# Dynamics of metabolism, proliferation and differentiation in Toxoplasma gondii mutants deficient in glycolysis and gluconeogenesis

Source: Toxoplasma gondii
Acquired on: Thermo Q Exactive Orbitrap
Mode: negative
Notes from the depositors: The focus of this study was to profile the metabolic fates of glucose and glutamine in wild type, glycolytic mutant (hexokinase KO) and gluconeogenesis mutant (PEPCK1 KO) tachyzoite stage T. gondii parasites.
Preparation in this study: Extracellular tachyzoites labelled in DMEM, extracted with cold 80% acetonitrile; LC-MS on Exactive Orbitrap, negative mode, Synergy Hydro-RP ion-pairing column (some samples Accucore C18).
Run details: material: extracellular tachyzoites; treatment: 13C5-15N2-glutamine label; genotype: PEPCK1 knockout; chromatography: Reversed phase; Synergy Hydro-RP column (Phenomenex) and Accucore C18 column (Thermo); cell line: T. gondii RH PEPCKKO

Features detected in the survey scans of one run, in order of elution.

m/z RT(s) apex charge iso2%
662.833 57 6.8e4 - -
500.920 57 6.6e4 - -
490.898 57 6.5e4 - -
606.816 57 6.1e4 - -
516.897 57 3.5e5 1 45
127.039 57 3.3e5 - -
502.858 57 2.8e5 - -
178.948 57 2.7e5 - -
387.940 57 2.5e5 - -
600.862 57 2.5e5 1 31
246.959 57 2.5e5 - -
164.934 57 2.5e5 - -
136.871 57 2.4e5 - -
388.936 57 2.4e5 1 -
616.839 57 2.3e5 1 -
227.904 57 2.3e5 - -
392.887 57 2.1e5 - -
244.963 57 2.0e5 1 -
503.016 57 2.0e5 - -
346.894 57 1.9e5 - -
159.877 57 1.9e5 - -
197.901 57 1.9e5 - -
227.894 57 1.9e5 - -
134.874 57 1.9e5 - -
289.949 57 1.7e5 - -
518.994 57 1.6e5 - -
122.893 57 1.5e5 - -
114.987 57 1.4e5 - -
292.929 57 1.4e5 - -
175.967 57 1.4e5 - -
120.953 57 1.4e5 - -
180.861 57 1.4e5 - -
187.872 57 1.4e5 - -
266.924 57 1.3e5 - -
229.901 57 1.3e5 - -
460.880 57 1.3e5 - -
574.863 57 1.3e5 1 -
564.828 57 1.3e5 - -
252.901 57 1.2e5 - -
276.954 57 1.2e5 - -
584.885 57 1.2e5 1 35
178.864 57 1.2e5 - -
308.906 57 1.2e5 - -
556.890 57 1.2e5 - -
141.867 57 1.2e5 - -
254.898 57 1.2e5 - -
173.029 57 1.1e5 - -
476.853 57 1.1e5 - -
189.870 57 1.0e5 - -
305.926 57 1.0e5 - -
590.839 57 1.0e5 - -
161.874 57 9.9e4 - -
730.819 57 9.6e4 - -
189.007 57 9.3e4 - -
219.862 57 9.3e4 - -
125.872 57 8.6e4 - -
558.886 57 8.4e4 - -
632.816 57 8.4e4 - -
282.901 57 7.3e4 - -
136.931 57 7.1e4 - -
124.884 57 7.0e4 - -
572.868 57 6.7e4 - -
688.844 57 6.5e4 - -
422.887 57 5.9e4 - -
538.892 57 3.2e5 1 30
454.927 57 1.9e5 1 -
237.933 57 1.4e5 - -
330.925 57 1.4e5 - -
303.062 57 1.3e5 - -
571.004 57 1.3e5 - -
668.849 57 1.3e5 - -
586.982 57 1.3e5 - -
684.826 57 1.2e5 - -
444.905 57 1.2e5 - -
417.042 57 1.0e5 - -
544.843 57 8.8e4 - -
348.891 57 7.7e4 - -
528.869 57 6.8e4 - -
523.915 57 6.0e4 - -
570.846 58 1.7e5 - -
287.084 58 1.6e5 - -
219.008 58 1.3e5 - -
522.914 58 9.8e4 - -
414.882 58 9.6e4 - -
638.833 58 9.0e4 - -
512.892 58 6.4e4 - -
217.020 58 6.2e4 - -
606.879 58 2.2e5 1 -
622.856 58 2.2e5 - -
398.912 58 9.5e4 - -
382.934 58 8.6e4 - -
590.902 58 8.4e4 - -
129.974 58 7.9e4 - -
576.863 58 3.2e5 - -
544.909 58 3.1e5 1 26
690.843 58 1.5e5 - -
182.045 58 1.5e5 - -
291.028 58 1.5e5 - -
674.866 58 1.2e5 - -
371.049 58 9.4e4 - -
742.853 58 8.2e4 - -
676.962 58 7.9e4 - -
618.846 58 7.5e4 - -
336.030 58 6.8e4 - -
608.975 58 6.8e4 - -
758.831 58 6.7e4 - -
268.954 58 6.6e4 - -
540.988 58 6.2e4 - -
327.066 58 3.6e5 - -
259.078 58 3.1e5 - -
367.049 58 2.5e5 - -
696.860 58 2.2e5 - -
355.072 58 2.2e5 - -
644.850 58 2.2e5 - -
351.071 58 2.1e5 1 -
612.895 58 1.9e5 - -
712.837 58 1.7e5 - -
404.929 58 1.4e5 - -
134.046 58 1.4e5 - -
439.037 58 1.2e5 - -
832.835 58 1.1e5 - -
300.909 58 1.1e5 - -
423.059 58 1.1e5 - -
599.015 58 1.1e5 - -
395.053 58 1.1e5 - -
491.047 58 1.0e5 - -
680.883 58 9.9e4 - -
507.024 58 9.9e4 - -
336.941 58 9.4e4 - -
531.028 58 8.2e4 - -
472.916 58 7.4e4 - -
592.836 58 6.2e4 - -
606.074 59 3.4e5 1 -
764.847 59 1.2e5 - -
628.055 59 1.2e5 - -
667.003 59 1.2e5 - -
565.047 59 1.0e5 - -
463.041 59 9.1e4 - -
750.966 59 8.9e4 - -
836.937 59 7.0e4 - -
848.812 59 6.8e4 - -
820.963 59 6.3e4 - -
411.030 59 6.2e4 - -
623.021 59 3.3e5 1 24
377.066 59 3.3e5 - -
638.999 59 3.3e5 - -
445.054 59 3.2e5 - -
774.972 59 3.1e5 1 -
394.891 59 3.0e5 - -
842.959 59 2.8e5 - -
786.841 59 2.6e5 - -
792.858 59 2.5e5 - -
390.891 59 2.5e5 - -
691.009 59 2.4e5 - -
462.879 59 2.3e5 - -
702.877 59 2.3e5 - -
758.995 59 2.0e5 - -
598.854 59 2.0e5 - -
513.041 59 1.9e5 - -
458.879 59 1.9e5 - -
530.867 59 1.8e5 - -
326.904 59 1.7e5 - -
666.841 59 1.7e5 - -
854.828 59 1.6e5 - -
910.946 59 1.6e5 - -
734.829 59 1.5e5 - -
826.983 59 1.5e5 - -
581.029 59 1.4e5 - -
682.978 59 1.4e5 - -
860.847 59 1.4e5 - -
770.865 59 1.2e5 - -
614.992 59 1.2e5 - -
780.823 59 1.2e5 - -
547.004 59 1.2e5 - -
290.037 59 1.1e5 - -
818.953 59 1.1e5 - -
984.951 59 1.0e5 - -
358.024 59 1.0e5 - -
642.998 59 1.0e5 - -
734.990 59 9.7e4 - -
722.958 59 9.4e4 - -
575.010 59 9.3e4 - -
858.931 59 9.2e4 - -
717.003 59 9.0e4 - -
802.977 59 8.3e4 - -
744.950 59 7.3e4 - -
760.838 59 7.0e4 - -
426.012 59 6.8e4 - -
660.989 59 3.5e5 - -
322.904 59 3.5e5 - -
593.002 59 3.4e5 - -
728.976 59 2.9e5 - -
672.859 59 2.9e5 - -
222.049 59 2.7e5 - -
916.965 59 2.5e5 - -
740.846 59 2.4e5 - -
796.963 59 2.2e5 1 -
837.108 59 1.8e5 - -
864.950 59 1.8e5 - -
905.096 59 1.7e5 - -
